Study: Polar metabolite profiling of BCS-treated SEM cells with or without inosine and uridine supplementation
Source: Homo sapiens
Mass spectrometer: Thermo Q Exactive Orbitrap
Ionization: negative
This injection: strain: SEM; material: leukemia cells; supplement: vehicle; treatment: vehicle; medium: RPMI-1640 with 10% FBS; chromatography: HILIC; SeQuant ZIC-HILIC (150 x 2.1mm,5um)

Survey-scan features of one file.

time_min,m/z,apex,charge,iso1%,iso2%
0.09,94.981,4.1e6,-,-,-
0.60,94.981,3.5e6,-,-,-
1.79,94.981,3.8e6,-,-,-
1.87,885.554,4.3e6,1,49,-
1.88,283.264,1.3e7,1,21,-
1.88,820.574,2.5e6,1,48,-
1.90,255.233,1.7e7,-,-,-
1.98,227.022,1.5e7,-,-,-
1.98,155.001,7.0e6,-,-,-
1.98,260.992,3.3e6,-,-,-
1.98,256.236,3.2e6,-,-,-
1.98,374.245,2.9e6,-,-,-
1.98,347.034,2.2e6,1,17,-
2.00,422.996,6.6e8,1,19,8
2.00,379.006,6.0e8,1,17,9
2.00,306.985,5.6e7,1,14,9
2.00,242.013,3.2e7,-,-,-
2.00,332.006,9.7e6,-,-,-
2.00,454.968,8.3e6,1,16,-
2.00,364.987,5.4e6,-,-,-
2.00,227.202,4.8e6,1,14,-
2.00,275.979,3.7e6,-,-,-
2.00,788.549,3.1e6,-,-,-
2.00,224.003,2.7e6,-,-,-
2.00,248.080,2.6e6,-,-,-
2.02,333.014,8.8e7,1,16,8
2.02,350.975,4.8e7,1,15,9
2.02,152.990,1.3e7,1,9,7
2.02,180.013,4.3e6,-,-,-
2.04,265.029,4.4e6,-,-,-
2.04,422.972,3.3e6,-,-,-
2.06,276.987,4.0e6,-,-,-
2.06,243.016,3.3e6,-,-,-
2.06,423.020,2.4e6,-,-,-
2.08,226.018,1.6e8,-,-,-
2.08,153.998,1.0e8,-,-,-
2.08,847.005,8.4e7,1,39,25
2.08,335.017,9.3e6,1,15,-
2.08,228.014,7.4e6,-,-,-
2.08,349.008,7.3e6,-,-,-
2.08,408.980,6.1e6,-,-,-
2.08,155.994,4.6e6,1,9,-
2.08,422.966,4.2e6,-,-,-
2.08,94.114,4.1e6,-,-,-
2.08,379.027,2.8e6,-,-,-
2.08,259.984,2.3e6,-,-,-
2.10,420.033,2.1e6,-,-,-
2.13,157.124,4.2e6,1,13,-
2.13,498.289,2.1e6,1,42,-
2.15,258.007,2.4e6,-,-,-
2.17,192.050,7.1e6,1,9,6
2.17,333.091,5.0e6,1,21,6
2.19,242.176,1.5e7,1,13,-
2.23,228.161,3.3e6,1,12,-
2.42,129.057,4.2e6,1,8,-
2.42,135.058,3.8e6,1,9,4
2.42,703.998,3.3e6,1,34,17
2.42,236.003,2.2e6,1,20,-
2.42,161.037,2.0e6,-,-,-
2.44,155.987,9.9e6,1,7,37
2.44,199.976,2.1e6,-,-,-
2.63,646.987,4.9e6,-,-,-
2.73,121.031,2.1e6,-,-,-
2.80,353.049,3.4e6,1,24,-
2.82,126.969,4.1e6,-,-,-
2.88,458.909,1.4e7,1,17,17
2.88,178.993,1.2e7,1,8,4
2.88,110.992,8.4e6,-,-,-
2.88,148.995,6.4e6,1,7,5
2.96,427.940,3.8e7,-,-,-
2.96,338.957,6.9e6,-,-,-
3.00,365.975,4.3e6,1,20,-
3.02,426.937,2.3e8,-,-,-
3.02,428.932,3.1e7,1,16,4
3.02,292.964,1.2e7,-,-,-
3.02,139.990,4.7e6,-,-,-
3.02,114.969,2.0e6,-,-,-
3.02,170.959,2.0e6,-,-,-
3.03,186.958,7.7e6,1,9,-
3.03,151.982,2.8e6,-,-,-
3.05,126.969,1.5e7,-,-,-
3.05,245.971,1.9e6,-,-,-
3.07,154.964,3.6e7,1,7,2
3.07,394.944,4.7e6,-,-,-
3.07,382.947,3.9e6,1,20,-
3.07,289.953,3.4e6,-,-,-
3.09,822.912,7.8e6,-,-,-
3.11,184.962,7.8e7,1,6,-
3.11,228.951,1.5e7,-,-,-
3.11,124.995,7.8e6,-,-,-
3.11,151.982,5.2e6,-,-,-
3.11,142.964,3.5e6,-,-,-
3.11,136.005,2.9e6,-,-,-
3.11,410.959,2.8e6,-,-,-
3.13,156.960,3.4e6,-,-,-
3.15,126.969,1.4e7,-,-,-
3.15,123.010,3.1e6,-,-,-
3.15,291.956,2.4e6,-,-,-
3.17,823.915,3.0e6,-,-,-
3.17,824.910,2.7e6,1,33,-
